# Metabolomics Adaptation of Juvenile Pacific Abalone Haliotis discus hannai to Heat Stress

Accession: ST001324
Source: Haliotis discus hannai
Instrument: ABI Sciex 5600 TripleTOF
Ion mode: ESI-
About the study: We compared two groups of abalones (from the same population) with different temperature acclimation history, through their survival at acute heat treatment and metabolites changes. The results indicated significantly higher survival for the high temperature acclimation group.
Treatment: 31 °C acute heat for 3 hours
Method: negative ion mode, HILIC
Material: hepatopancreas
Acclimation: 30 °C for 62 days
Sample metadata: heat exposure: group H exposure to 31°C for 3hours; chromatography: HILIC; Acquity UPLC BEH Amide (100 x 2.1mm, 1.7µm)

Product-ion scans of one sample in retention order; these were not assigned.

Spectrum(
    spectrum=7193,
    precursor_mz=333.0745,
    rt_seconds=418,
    ms2=[(78.960, 22), (96.967, 7), (152.995, 100), (171.005, 15), (241.010, 60), (259.024, 4)]
)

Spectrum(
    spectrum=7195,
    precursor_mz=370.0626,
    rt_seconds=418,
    ms2=[(87.011, 50), (89.024, 100), (122.971, 50), (124.007, 100), (127.045, 50), (171.007, 50), (224.170, 50), (225.162, 50), (243.166, 100), (353.215, 100)]
)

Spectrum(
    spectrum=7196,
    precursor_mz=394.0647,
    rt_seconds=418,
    ms2=[(61.986, 10), (80.963, 19), (87.006, 19), (110.021, 71), (113.019, 10), (122.976, 10), (134.027, 10), (218.010, 100), (260.031, 19), (286.043, 19)]
)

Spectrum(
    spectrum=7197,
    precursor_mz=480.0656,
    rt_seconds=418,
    ms2=[(115.003, 23), (208.024, 44), (215.993, 43), (230.010, 28), (242.006, 72), (260.020, 100), (285.995, 57), (304.007, 94), (355.029, 30), (406.033, 50)]
)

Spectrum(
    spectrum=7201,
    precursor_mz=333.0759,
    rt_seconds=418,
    ms2=[(78.960, 19), (96.968, 7), (152.997, 100), (171.005, 11), (241.013, 64), (259.019, 3)]
)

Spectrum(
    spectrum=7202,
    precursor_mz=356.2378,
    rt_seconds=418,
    ms2=[(61.988, 16), (78.960, 40), (112.035, 8), (152.999, 92), (171.000, 8), (185.167, 8), (211.139, 8), (241.008, 69), (333.060, 100), (338.204, 16)]
)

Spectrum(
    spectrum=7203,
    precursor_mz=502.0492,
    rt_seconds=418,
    ms2=[(61.988, 100), (128.034, 12), (146.055, 12), (175.024, 24), (230.006, 36), (242.008, 24), (260.018, 24), (286.010, 24), (304.007, 36), (326.002, 24)]
)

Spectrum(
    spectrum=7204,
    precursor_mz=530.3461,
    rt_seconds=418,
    ms2=[(41.998, 29), (61.991, 100), (113.027, 29), (116.037, 29), (171.009, 67), (372.226, 33), (434.106, 33), (450.162, 67), (467.172, 67), (484.111, 33)]
)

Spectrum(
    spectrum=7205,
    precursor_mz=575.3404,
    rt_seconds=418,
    ms2=[(87.006, 9), (96.963, 10), (122.976, 100), (300.036, 10), (407.209, 10), (433.117, 10), (467.169, 10), (531.171, 10), (537.264, 10), (557.145, 21)]
)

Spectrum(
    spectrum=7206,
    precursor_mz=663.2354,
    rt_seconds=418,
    ms2=[(96.961, 18), (101.020, 18), (161.044, 45), (179.057, 100), (221.073, 18), (281.088, 18), (341.100, 45), (383.126, 18), (425.120, 18), (503.152, 18)]
)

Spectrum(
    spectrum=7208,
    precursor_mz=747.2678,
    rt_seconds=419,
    ms2=[(341.105, 100), (425.131, 50), (459.076, 50), (472.121, 50), (503.156, 50), (575.194, 50), (667.264, 100), (687.014, 50), (723.238, 50), (729.271, 100)]
)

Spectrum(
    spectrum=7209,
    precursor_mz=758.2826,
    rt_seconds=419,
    ms2=[(101.024, 43), (127.055, 43), (154.052, 43), (263.113, 50), (333.035, 50), (458.053, 50), (678.287, 50), (697.938, 50), (740.337, 100), (747.221, 100)]
)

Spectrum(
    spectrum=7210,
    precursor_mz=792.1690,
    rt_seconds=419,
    ms2=[(166.016, 6), (282.010, 6), (333.032, 17), (340.184, 6), (458.053, 100), (546.213, 6), (732.041, 6), (748.201, 6), (758.248, 6), (774.188, 6)]
)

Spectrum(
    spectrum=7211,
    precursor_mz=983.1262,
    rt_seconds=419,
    ms2=[(138.981, 43), (233.070, 43), (295.098, 43), (311.164, 43), (319.036, 50), (333.060, 100), (458.074, 50), (480.047, 100), (514.141, 50), (921.399, 50)]
)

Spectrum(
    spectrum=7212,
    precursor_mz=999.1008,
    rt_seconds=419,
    ms2=[(333.058, 100), (334.054, 33), (638.160, 33), (757.184, 33), (778.994, 33), (804.964, 33), (823.014, 33), (874.014, 33), (983.073, 33), (983.232, 33)]
)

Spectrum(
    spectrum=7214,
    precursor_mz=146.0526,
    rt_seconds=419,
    ms2=[(61.991, 100), (63.993, 43), (74.022, 50), (78.036, 43), (102.059, 50), (128.039, 43)]
)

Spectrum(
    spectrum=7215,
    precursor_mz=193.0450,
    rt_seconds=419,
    ms2=[(41.005, 43), (59.008, 50), (61.029, 43), (62.964, 43), (71.016, 43), (72.990, 43), (74.995, 43), (76.967, 43), (78.961, 100), (174.903, 50)]
)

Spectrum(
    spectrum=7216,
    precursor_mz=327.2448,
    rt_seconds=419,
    ms2=[(61.991, 25), (78.959, 100), (83.049, 75), (99.012, 25), (130.082, 75), (170.996, 25), (177.086, 25), (183.136, 50), (248.935, 25), (308.902, 100)]
)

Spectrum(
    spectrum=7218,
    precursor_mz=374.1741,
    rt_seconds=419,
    ms2=[(83.027, 21), (84.990, 21), (111.023, 25), (115.001, 25), (128.031, 100), (129.070, 50), (146.048, 50), (226.027, 25), (311.079, 25), (368.227, 25)]
)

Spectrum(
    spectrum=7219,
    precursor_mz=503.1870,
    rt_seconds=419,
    ms2=[(61.988, 100), (71.015, 60), (73.028, 40), (89.028, 40), (97.029, 40), (101.023, 40), (113.024, 80), (115.037, 60), (119.034, 40), (161.044, 80)]
)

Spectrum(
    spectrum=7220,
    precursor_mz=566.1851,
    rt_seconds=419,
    ms2=[(61.989, 100), (145.066, 12), (150.035, 12), (161.051, 23), (176.070, 12), (273.081, 12), (421.157, 23), (465.187, 35), (478.183, 35), (522.205, 58)]
)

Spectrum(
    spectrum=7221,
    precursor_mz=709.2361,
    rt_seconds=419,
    ms2=[(325.183, 12), (333.048, 24), (467.199, 12), (545.202, 24), (547.133, 12), (608.140, 73), (627.272, 12), (629.238, 100), (665.294, 12), (707.000, 24)]
)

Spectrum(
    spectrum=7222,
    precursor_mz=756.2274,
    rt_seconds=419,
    ms2=[(262.102, 14), (306.122, 55), (333.045, 14), (378.152, 14), (449.184, 14), (608.143, 14), (629.241, 14), (637.272, 14), (695.931, 14), (709.191, 100)]
)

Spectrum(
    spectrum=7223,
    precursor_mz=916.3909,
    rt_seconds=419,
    ms2=[(124.008, 17), (251.048, 17), (306.125, 20), (333.060, 20), (458.062, 20), (729.264, 60), (750.332, 20), (756.190, 100), (756.310, 20), (913.473, 20)]
)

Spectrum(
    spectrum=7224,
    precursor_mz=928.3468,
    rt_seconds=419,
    ms2=[(333.058, 6), (424.048, 6), (441.185, 6), (451.122, 6), (464.097, 6), (476.135, 6), (729.264, 7), (748.323, 7), (868.397, 7), (916.338, 100)]
)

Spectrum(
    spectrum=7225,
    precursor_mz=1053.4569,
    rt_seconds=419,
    ms2=[(157.017, 43), (213.091, 50), (333.053, 43), (341.965, 43), (366.051, 43), (372.161, 43), (592.193, 100), (610.204, 100), (775.256, 50), (928.314, 100)]
)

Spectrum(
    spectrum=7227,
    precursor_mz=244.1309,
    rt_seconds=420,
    ms2=[(69.036, 50), (81.038, 100), (83.049, 50), (96.956, 50), (112.043, 100), (113.022, 50), (128.104, 50), (129.052, 50), (130.087, 50), (182.139, 50)]
)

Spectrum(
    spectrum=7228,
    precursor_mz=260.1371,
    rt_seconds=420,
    ms2=[(61.992, 50), (78.959, 50), (87.057, 100), (88.037, 50), (110.035, 50), (124.004, 50), (128.069, 100), (172.139, 50), (189.058, 50), (199.120, 50)]
)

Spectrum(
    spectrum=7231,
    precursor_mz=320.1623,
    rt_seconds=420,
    ms2=[(45.991, 2), (61.988, 100), (257.141, 3), (302.045, 2)]
)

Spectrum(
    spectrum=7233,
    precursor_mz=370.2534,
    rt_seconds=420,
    ms2=[(61.985, 67), (78.956, 33), (83.048, 67), (89.022, 33), (95.010, 33), (124.007, 33), (171.042, 67), (243.171, 67), (308.231, 67), (353.212, 100)]
)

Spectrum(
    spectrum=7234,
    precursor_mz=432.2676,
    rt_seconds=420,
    ms2=[(59.014, 3), (61.988, 100), (87.009, 3), (114.028, 3), (128.036, 3), (146.043, 3), (200.047, 3), (218.014, 3), (220.002, 3), (370.233, 5)]
)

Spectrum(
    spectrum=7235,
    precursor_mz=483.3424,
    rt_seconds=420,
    ms2=[(61.991, 50), (83.050, 50), (88.991, 43), (95.951, 43), (155.001, 100), (240.123, 50), (325.168, 50), (364.081, 50), (371.202, 50), (401.047, 50)]
)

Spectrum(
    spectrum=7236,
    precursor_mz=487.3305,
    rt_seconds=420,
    ms2=[(61.985, 33), (112.035, 33), (116.923, 100), (142.999, 33), (173.044, 33), (175.029, 33), (371.207, 33), (399.187, 33), (424.280, 67), (483.316, 67)]
)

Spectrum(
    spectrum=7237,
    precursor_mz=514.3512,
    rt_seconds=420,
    ms2=[(61.988, 100), (452.332, 3)]
)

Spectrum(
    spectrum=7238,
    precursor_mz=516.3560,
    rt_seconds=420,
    ms2=[(61.986, 100), (63.994, 9), (128.036, 47), (185.056, 22), (199.072, 22), (258.104, 18), (298.103, 22), (367.122, 13), (385.133, 13), (498.175, 52)]
)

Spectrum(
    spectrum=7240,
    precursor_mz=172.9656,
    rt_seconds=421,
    ms2=[(71.051, 17), (73.033, 17), (76.970, 60), (78.959, 100), (80.962, 40), (83.046, 17), (98.024, 17), (131.073, 20), (136.941, 80), (154.990, 60)]
)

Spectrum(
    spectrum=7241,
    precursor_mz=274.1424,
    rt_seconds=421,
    ms2=[(41.999, 50), (59.018, 100), (61.988, 50), (80.967, 50), (83.051, 50), (86.022, 50), (87.030, 50), (101.023, 50), (116.928, 50), (127.044, 50)]
)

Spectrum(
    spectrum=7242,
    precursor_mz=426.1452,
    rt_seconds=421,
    ms2=[(85.029, 25), (114.051, 25), (128.034, 50), (144.033, 50), (234.004, 50), (272.081, 50), (306.083, 50), (314.093, 50), (332.097, 100), (366.089, 50)]
)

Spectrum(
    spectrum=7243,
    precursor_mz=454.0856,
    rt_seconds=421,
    ms2=[(87.006, 100), (138.023, 67), (175.028, 100), (218.064, 67), (252.060, 67), (356.012, 67), (358.041, 67), (376.081, 67), (418.031, 67), (426.117, 100)]
)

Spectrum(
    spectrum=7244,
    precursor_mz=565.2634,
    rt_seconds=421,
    ms2=[(113.021, 11), (175.026, 11), (271.057, 11), (272.081, 11), (313.113, 17), (357.158, 11), (401.152, 11), (464.176, 17), (477.179, 56), (521.204, 100)]
)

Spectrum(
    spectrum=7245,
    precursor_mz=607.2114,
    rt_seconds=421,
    ms2=[(61.989, 100), (122.970, 33), (138.976, 33), (141.019, 33), (154.999, 33), (191.053, 33), (283.044, 33), (351.050, 33), (384.982, 67), (565.221, 100)]
)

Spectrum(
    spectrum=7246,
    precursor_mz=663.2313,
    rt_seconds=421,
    ms2=[(119.039, 28), (143.036, 28), (161.042, 98), (179.059, 100), (221.071, 28), (281.092, 28), (341.113, 94), (369.115, 28), (383.106, 55), (607.059, 41)]
)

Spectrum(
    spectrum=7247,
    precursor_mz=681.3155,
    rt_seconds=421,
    ms2=[(61.992, 50), (142.049, 100), (170.042, 50), (202.076, 50), (290.095, 100), (311.161, 50), (341.108, 100), (349.125, 100), (556.161, 50), (582.182, 50)]
)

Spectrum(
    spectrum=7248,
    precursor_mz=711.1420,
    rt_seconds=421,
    ms2=[(130.050, 13), (204.086, 9), (211.002, 13), (323.025, 39), (377.147, 55), (486.197, 13), (549.038, 13), (592.231, 32), (667.297, 27), (693.280, 100)]
)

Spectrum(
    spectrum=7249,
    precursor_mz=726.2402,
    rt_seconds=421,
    ms2=[(61.992, 40), (175.024, 20), (238.035, 40), (323.035, 20), (377.150, 60), (592.235, 60), (682.275, 40), (693.287, 60), (711.117, 100), (711.274, 60)]
)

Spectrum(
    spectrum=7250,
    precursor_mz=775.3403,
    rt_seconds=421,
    ms2=[(96.959, 86), (113.024, 86), (161.040, 86), (175.018, 100), (179.059, 86), (193.034, 86), (195.036, 86), (452.168, 100), (726.076, 100), (726.224, 100)]
)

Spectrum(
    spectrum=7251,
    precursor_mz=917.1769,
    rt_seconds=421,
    ms2=[(282.036, 11), (333.040, 11), (458.056, 100), (480.019, 5), (565.011, 11), (583.115, 5), (741.068, 5), (745.279, 5), (775.170, 5), (775.296, 11)]
)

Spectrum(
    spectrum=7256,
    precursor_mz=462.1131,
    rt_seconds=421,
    ms2=[(72.995, 7), (113.024, 5), (124.008, 100), (157.016, 7), (166.016, 10), (208.030, 16), (220.025, 10), (236.025, 5), (259.046, 24), (282.031, 24)]
)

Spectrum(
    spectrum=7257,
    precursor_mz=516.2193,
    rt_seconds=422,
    ms2=[(61.989, 56), (63.990, 23), (124.004, 11), (127.047, 11), (128.034, 100), (199.070, 23), (298.101, 23), (369.139, 23), (385.139, 23), (498.169, 34)]
)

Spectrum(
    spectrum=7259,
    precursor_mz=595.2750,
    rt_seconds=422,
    ms2=[(101.074, 21), (145.060, 21), (183.073, 21), (189.089, 100), (190.072, 41), (260.068, 21), (273.106, 31), (284.109, 21), (315.123, 31), (405.153, 89)]
)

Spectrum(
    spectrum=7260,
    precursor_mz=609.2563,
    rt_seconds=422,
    ms2=[(87.007, 24), (144.065, 6), (201.046, 6), (219.063, 100), (244.081, 6), (245.083, 10), (319.152, 8), (389.157, 6), (407.167, 22), (565.245, 6)]
)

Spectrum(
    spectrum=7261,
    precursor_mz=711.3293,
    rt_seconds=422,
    ms2=[(175.024, 15), (219.059, 15), (323.022, 26), (377.164, 30), (469.088, 15), (565.044, 15), (592.235, 37), (595.087, 15), (667.304, 15), (693.272, 100)]
)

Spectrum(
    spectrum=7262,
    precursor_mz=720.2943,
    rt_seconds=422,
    ms2=[(133.014, 50), (216.060, 50), (234.071, 100), (323.025, 50), (462.174, 100), (587.215, 50), (661.238, 50), (702.237, 75), (711.106, 99), (711.297, 75)]
)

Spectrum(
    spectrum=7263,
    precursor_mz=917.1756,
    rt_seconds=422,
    ms2=[(282.029, 25), (304.002, 5), (333.048, 20), (351.052, 15), (440.055, 5), (458.062, 100), (480.050, 5), (583.064, 10), (720.264, 25), (741.114, 10)]
)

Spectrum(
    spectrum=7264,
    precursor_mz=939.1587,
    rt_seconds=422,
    ms2=[(282.029, 20), (304.002, 20), (333.030, 40), (458.056, 80), (480.047, 80), (605.042, 100), (763.097, 40), (814.093, 40), (917.130, 40), (917.351, 40)]
)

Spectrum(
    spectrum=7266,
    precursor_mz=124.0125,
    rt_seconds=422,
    ms2=[(61.992, 100), (62.706, 17), (62.916, 17), (63.202, 17), (79.960, 40)]
)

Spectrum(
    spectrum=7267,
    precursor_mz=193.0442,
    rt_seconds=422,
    ms2=[(59.014, 50), (71.009, 50), (72.991, 43), (77.040, 43), (78.956, 50), (79.959, 100), (85.029, 50), (113.022, 43), (122.066, 43), (157.030, 43)]
)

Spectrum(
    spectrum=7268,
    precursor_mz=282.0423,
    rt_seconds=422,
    ms2=[(61.992, 21), (72.043, 21), (74.993, 25), (79.956, 75), (80.963, 50), (124.007, 100), (127.016, 25), (166.016, 75), (180.033, 25), (208.032, 25)]
)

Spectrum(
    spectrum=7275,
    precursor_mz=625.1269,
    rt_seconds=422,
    ms2=[(78.958, 20), (96.967, 20), (193.036, 20), (300.051, 40), (303.038, 60), (321.048, 100), (405.153, 40), (499.029, 40), (545.114, 40), (597.091, 60)]
)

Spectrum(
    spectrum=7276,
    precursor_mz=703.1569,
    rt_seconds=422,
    ms2=[(175.022, 31), (193.032, 12), (351.053, 100), (352.072, 3), (625.096, 3)]
)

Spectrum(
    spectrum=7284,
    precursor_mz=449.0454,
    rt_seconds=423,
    ms2=[(71.011, 16), (78.923, 32), (87.010, 32), (96.957, 100), (113.021, 32), (115.009, 32), (131.038, 32), (175.026, 48), (328.983, 79), (386.235, 32)]
)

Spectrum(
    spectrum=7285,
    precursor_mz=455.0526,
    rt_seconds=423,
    ms2=[(87.006, 100), (96.963, 67), (139.019, 100), (172.992, 100), (183.015, 67), (216.990, 67), (243.029, 67), (297.006, 67), (334.998, 67), (418.997, 100)]
)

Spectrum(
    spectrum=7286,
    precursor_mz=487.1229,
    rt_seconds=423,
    ms2=[(78.961, 22), (96.968, 15), (184.938, 15), (229.008, 15), (229.991, 15), (304.041, 100), (322.031, 15), (336.068, 15), (384.001, 15), (428.020, 59)]
)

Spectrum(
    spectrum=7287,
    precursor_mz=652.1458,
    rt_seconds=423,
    ms2=[(78.960, 4), (87.014, 4), (175.024, 39), (193.036, 4), (246.108, 4), (300.046, 80), (301.057, 4), (351.063, 100), (405.148, 4), (428.032, 4)]
)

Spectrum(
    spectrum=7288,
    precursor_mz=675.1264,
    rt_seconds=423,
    ms2=[(78.959, 2), (87.006, 4), (96.971, 2), (175.022, 61), (193.040, 11), (300.046, 8), (323.023, 47), (324.026, 4), (351.050, 100), (657.262, 4)]
)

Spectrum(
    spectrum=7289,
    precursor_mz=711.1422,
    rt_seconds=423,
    ms2=[(175.030, 40), (211.000, 60), (323.028, 100), (351.047, 80), (377.156, 40), (395.132, 40), (469.091, 40), (565.055, 80), (592.235, 60), (693.277, 60)]
)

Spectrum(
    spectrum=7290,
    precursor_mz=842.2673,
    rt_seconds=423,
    ms2=[(124.012, 25), (220.025, 50), (252.054, 100), (264.015, 25), (296.048, 50), (297.108, 25), (666.010, 50), (711.103, 75), (711.294, 50), (810.221, 75)]
)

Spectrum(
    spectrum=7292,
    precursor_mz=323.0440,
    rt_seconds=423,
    ms2=[(78.959, 100), (96.971, 77), (111.017, 21), (138.978, 8), (150.982, 9), (192.991, 5), (211.006, 9), (280.024, 3)]
)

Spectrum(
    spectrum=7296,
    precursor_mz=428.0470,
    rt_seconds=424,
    ms2=[(78.958, 20), (79.952, 10), (96.966, 20), (101.022, 10), (110.035, 20), (113.015, 10), (122.987, 10), (184.942, 10), (304.029, 100), (351.090, 10)]
)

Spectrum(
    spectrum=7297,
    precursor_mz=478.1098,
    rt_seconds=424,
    ms2=[(71.016, 29), (78.956, 29), (84.042, 29), (124.007, 33), (126.001, 33), (175.018, 33), (266.028, 33), (284.038, 33), (302.055, 100), (353.075, 33)]
)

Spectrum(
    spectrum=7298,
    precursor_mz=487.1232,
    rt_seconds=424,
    ms2=[(78.959, 11), (96.968, 32), (110.044, 11), (122.987, 21), (192.989, 21), (304.029, 100), (322.043, 21), (336.058, 21), (428.029, 96), (452.213, 21)]
)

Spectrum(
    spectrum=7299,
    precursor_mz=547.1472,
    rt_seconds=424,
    ms2=[(61.988, 2), (300.051, 3), (304.039, 17), (336.058, 9), (384.007, 3), (416.039, 6), (428.023, 100), (473.087, 3), (484.303, 3), (487.093, 5)]
)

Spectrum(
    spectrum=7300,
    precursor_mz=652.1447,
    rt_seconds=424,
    ms2=[(131.030, 3), (175.022, 37), (193.036, 11), (300.046, 53), (351.055, 100), (428.029, 5)]
)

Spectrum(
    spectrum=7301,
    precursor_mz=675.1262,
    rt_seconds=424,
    ms2=[(115.005, 3), (131.035, 3), (171.009, 3), (175.024, 24), (193.032, 5), (300.051, 5), (323.028, 53), (324.034, 3), (351.055, 100), (657.273, 3)]
)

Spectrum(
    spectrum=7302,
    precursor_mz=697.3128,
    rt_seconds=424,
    ms2=[(113.030, 9), (130.052, 9), (175.022, 26), (204.091, 17), (323.043, 17), (351.048, 35), (377.140, 26), (592.235, 43), (653.284, 35), (679.269, 100)]
)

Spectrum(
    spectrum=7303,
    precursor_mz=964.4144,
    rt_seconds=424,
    ms2=[(300.053, 100), (697.294, 56), (706.284, 56)]
)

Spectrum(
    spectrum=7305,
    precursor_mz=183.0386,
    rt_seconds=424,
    ms2=[(59.017, 100), (68.999, 86), (76.974, 86), (79.960, 86), (94.975, 86), (100.978, 86), (123.006, 86), (139.021, 86)]
)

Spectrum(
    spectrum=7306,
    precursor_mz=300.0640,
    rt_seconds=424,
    ms2=[(78.959, 100), (96.968, 4)]
)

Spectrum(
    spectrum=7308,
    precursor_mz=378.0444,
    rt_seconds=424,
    ms2=[(78.958, 100), (96.970, 20), (156.937, 52), (174.942, 46), (240.030, 5), (262.039, 5), (282.045, 16), (323.996, 5), (342.002, 13), (360.019, 7)]
)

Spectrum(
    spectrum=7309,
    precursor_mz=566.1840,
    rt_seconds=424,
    ms2=[(61.988, 100), (143.046, 20), (174.946, 20), (177.032, 20), (254.077, 20), (272.090, 20), (304.063, 51), (306.071, 59), (338.050, 20), (378.027, 31)]
)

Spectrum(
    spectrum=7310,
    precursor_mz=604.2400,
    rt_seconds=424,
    ms2=[(89.023, 4), (113.027, 4), (119.036, 17), (154.049, 4), (161.048, 21), (179.053, 100), (184.056, 4), (214.069, 4), (364.135, 5), (380.019, 9)]
)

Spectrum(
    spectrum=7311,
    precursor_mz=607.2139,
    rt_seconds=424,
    ms2=[(61.988, 100), (141.016, 3), (158.923, 6), (179.057, 9), (300.051, 6), (389.080, 9), (457.161, 6), (517.119, 9), (519.121, 6), (535.114, 6)]
)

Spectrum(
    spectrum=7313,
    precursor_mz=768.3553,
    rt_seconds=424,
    ms2=[(96.964, 43), (130.047, 43), (174.044, 43), (300.051, 100), (323.033, 50), (562.193, 50), (592.246, 100), (647.174, 50), (707.996, 50), (724.279, 50)]
)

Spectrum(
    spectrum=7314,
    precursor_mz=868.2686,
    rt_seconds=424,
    ms2=[(323.028, 100), (377.164, 2), (567.128, 4), (768.324, 4)]
)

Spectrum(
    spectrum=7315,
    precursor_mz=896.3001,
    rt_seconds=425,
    ms2=[(87.006, 5), (175.022, 8), (323.020, 8), (350.069, 8), (351.053, 100), (595.173, 3), (824.096, 3), (836.288, 3), (868.245, 5), (896.303, 8)]
)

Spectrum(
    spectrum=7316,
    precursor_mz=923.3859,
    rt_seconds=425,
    ms2=[(351.058, 16), (378.019, 100), (665.245, 16), (843.207, 8), (862.978, 8), (864.262, 8), (879.258, 16), (896.375, 8), (896.669, 8), (905.346, 8)]
)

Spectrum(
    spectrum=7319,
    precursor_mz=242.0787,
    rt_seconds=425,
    ms2=[(41.007, 50), (58.033, 50), (61.991, 50), (66.034, 100), (69.033, 50), (78.959, 50), (80.029, 50), (93.035, 100), (95.046, 100), (112.077, 100)]
)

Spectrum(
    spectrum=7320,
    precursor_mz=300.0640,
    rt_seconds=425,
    ms2=[(78.959, 100), (96.970, 4)]
)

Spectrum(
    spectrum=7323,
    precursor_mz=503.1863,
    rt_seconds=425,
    ms2=[(61.988, 40), (71.016, 60), (73.032, 40), (89.023, 40), (101.029, 40), (113.024, 80), (161.044, 100), (179.057, 60), (323.025, 40), (383.118, 80)]
)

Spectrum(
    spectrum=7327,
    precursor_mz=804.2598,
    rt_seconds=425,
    ms2=[(299.121, 3), (300.048, 100), (304.012, 3), (323.028, 7), (331.040, 3), (351.050, 3), (352.059, 3), (480.038, 7), (584.164, 3), (804.267, 17)]
)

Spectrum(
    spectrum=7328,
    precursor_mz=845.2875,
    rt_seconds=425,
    ms2=[(300.043, 100)]
)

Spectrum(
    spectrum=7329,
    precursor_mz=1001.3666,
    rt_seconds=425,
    ms2=[(78.968, 17), (300.043, 100), (350.090, 17), (352.059, 17), (455.174, 17), (456.040, 40), (677.205, 20), (845.350, 40), (863.444, 20), (998.170, 20)]
)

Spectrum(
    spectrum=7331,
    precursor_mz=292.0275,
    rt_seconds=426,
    ms2=[(61.990, 67), (71.015, 34), (89.027, 17), (98.021, 100), (101.022, 17), (105.022, 17), (115.009, 34), (133.014, 50), (142.058, 34), (186.042, 34)]
)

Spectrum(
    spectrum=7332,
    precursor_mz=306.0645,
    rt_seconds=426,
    ms2=[(42.001, 31), (59.010, 16), (61.989, 62), (78.958, 100), (96.972, 47), (110.036, 16), (113.036, 16), (128.037, 16), (176.987, 16), (195.011, 47)]
)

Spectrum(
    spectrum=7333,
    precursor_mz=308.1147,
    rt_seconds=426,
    ms2=[(61.992, 33), (72.993, 33), (78.963, 33), (87.009, 67), (102.047, 33), (126.054, 67), (144.073, 67), (146.043, 67), (170.049, 100), (188.051, 67)]
)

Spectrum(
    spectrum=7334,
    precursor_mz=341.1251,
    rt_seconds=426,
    ms2=[(59.013, 100), (61.985, 50), (89.027, 50), (94.032, 50), (99.006, 50), (101.010, 50), (111.008, 50), (130.086, 100), (184.005, 50), (195.046, 50)]
)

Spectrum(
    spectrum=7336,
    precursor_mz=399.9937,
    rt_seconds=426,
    ms2=[(61.989, 11), (70.033, 11), (78.959, 25), (80.966, 11), (85.029, 11), (101.026, 12), (124.005, 12), (162.882, 12), (178.882, 100), (284.180, 12)]
)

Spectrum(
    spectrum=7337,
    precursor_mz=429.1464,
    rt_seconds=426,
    ms2=[(59.010, 5), (87.007, 100), (113.022, 5), (119.034, 11), (127.049, 5), (129.019, 5), (171.004, 16), (321.091, 11), (333.225, 16), (369.256, 11)]
)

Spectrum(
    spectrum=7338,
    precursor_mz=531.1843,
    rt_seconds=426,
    ms2=[(61.988, 16), (78.916, 100), (113.019, 48), (129.009, 16), (175.024, 48), (226.125, 16), (300.055, 16), (301.054, 16), (323.030, 16), (369.115, 32)]
)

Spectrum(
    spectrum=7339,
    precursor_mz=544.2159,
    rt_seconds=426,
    ms2=[(89.026, 35), (119.034, 35), (173.000, 17), (175.030, 17), (179.055, 100), (200.057, 17), (255.946, 17), (273.032, 17), (300.036, 52), (309.083, 17)]
)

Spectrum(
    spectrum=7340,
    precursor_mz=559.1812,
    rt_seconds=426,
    ms2=[(59.016, 40), (61.988, 20), (98.991, 20), (113.025, 20), (173.044, 40), (207.014, 20), (207.994, 40), (300.046, 100), (301.040, 40), (541.138, 60)]
)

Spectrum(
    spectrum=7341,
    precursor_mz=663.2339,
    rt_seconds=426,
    ms2=[(101.026, 30), (161.048, 23), (179.059, 54), (193.034, 15), (300.038, 15), (311.169, 15), (323.023, 38), (339.058, 23), (341.108, 100), (540.057, 30)]
)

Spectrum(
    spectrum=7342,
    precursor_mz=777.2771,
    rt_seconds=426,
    ms2=[(96.967, 67), (113.022, 33), (323.038, 33), (325.178, 100), (341.087, 33), (351.050, 67), (383.123, 33), (425.080, 33), (540.034, 67), (697.282, 100)]
)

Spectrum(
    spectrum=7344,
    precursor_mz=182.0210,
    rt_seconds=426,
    ms2=[(79.962, 100), (106.983, 29), (108.994, 33), (118.032, 29), (120.031, 29)]
)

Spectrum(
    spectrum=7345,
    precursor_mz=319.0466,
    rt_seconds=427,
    ms2=[(61.991, 75), (73.028, 25), (85.034, 25), (87.009, 100), (96.956, 25), (115.001, 50), (124.008, 50), (156.064, 50), (166.063, 50), (200.051, 50)]
)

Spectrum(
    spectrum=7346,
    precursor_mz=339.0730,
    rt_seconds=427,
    ms2=[(59.012, 14), (73.028, 55), (83.013, 18), (85.028, 14), (89.023, 18), (101.023, 100), (103.006, 14), (113.031, 14), (145.011, 23), (193.040, 44)]
)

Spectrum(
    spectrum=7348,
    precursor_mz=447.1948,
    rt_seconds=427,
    ms2=[(87.006, 100), (128.033, 67), (152.070, 67), (175.022, 67), (269.131, 67), (297.114, 67), (314.140, 67), (332.151, 67), (368.108, 67), (384.249, 67)]
)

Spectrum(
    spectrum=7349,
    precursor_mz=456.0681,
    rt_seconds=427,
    ms2=[(115.004, 5), (136.007, 17), (138.022, 13), (182.014, 100), (192.029, 5), (218.014, 5), (273.020, 7), (291.034, 6), (300.043, 8), (340.029, 13)]
)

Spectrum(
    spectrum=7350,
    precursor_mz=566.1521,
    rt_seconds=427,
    ms2=[(61.988, 18), (128.029, 7), (182.014, 9), (227.066, 9), (261.052, 30), (272.092, 27), (304.060, 70), (306.073, 100), (324.031, 14), (456.037, 9)]
)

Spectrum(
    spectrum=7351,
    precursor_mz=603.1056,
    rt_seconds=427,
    ms2=[(158.927, 12), (176.942, 12), (180.991, 12), (261.050, 12), (282.040, 12), (301.051, 12), (306.078, 30), (362.005, 24), (380.015, 100), (566.097, 18)]
)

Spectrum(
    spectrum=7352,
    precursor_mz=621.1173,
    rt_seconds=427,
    ms2=[(158.925, 4), (176.944, 3), (282.035, 7), (300.038, 4), (351.063, 2), (362.005, 2), (380.013, 100), (400.001, 2), (603.073, 13), (604.061, 35)]
)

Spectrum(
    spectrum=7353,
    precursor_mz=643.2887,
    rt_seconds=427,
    ms2=[(78.960, 35), (142.046, 35), (193.032, 35), (291.032, 35), (300.038, 53), (301.059, 35), (323.030, 35), (380.021, 70), (401.994, 100), (604.054, 70)]
)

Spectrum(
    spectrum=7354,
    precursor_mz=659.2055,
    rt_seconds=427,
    ms2=[(129.016, 25), (193.038, 25), (246.939, 25), (291.032, 25), (301.051, 50), (404.952, 75), (562.982, 100), (579.188, 50), (596.397, 100), (643.250, 50)]
)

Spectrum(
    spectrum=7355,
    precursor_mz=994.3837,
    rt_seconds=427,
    ms2=[(113.988, 43), (300.052, 50), (596.411, 50), (659.179, 100), (693.301, 50), (729.123, 50), (914.348, 50), (977.121, 50), (985.383, 50), (991.206, 100)]
)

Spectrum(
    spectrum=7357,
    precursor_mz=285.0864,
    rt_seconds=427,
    ms2=[(58.035, 10), (59.018, 100), (61.988, 10), (78.963, 10), (83.050, 20), (87.007, 9), (96.012, 10), (128.037, 20), (155.048, 20), (225.174, 10)]
)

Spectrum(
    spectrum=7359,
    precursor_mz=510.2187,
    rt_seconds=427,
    ms2=[(87.010, 9), (89.028, 9), (100.041, 14), (175.022, 14), (190.073, 100), (285.102, 14), (315.123, 14), (332.176, 19), (351.068, 14), (405.138, 24)]
)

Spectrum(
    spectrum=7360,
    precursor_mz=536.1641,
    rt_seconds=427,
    ms2=[(100.039, 67), (152.993, 100), (190.068, 33), (333.073, 33), (350.068, 33), (372.039, 33), (374.173, 33), (378.021, 33), (405.127, 33), (444.097, 33)]
)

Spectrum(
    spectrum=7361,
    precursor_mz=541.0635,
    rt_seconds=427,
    ms2=[(78.961, 33), (87.009, 33), (88.987, 67), (144.031, 33), (175.016, 33), (179.048, 33), (323.035, 33), (329.036, 33), (426.996, 67), (536.118, 100)]
)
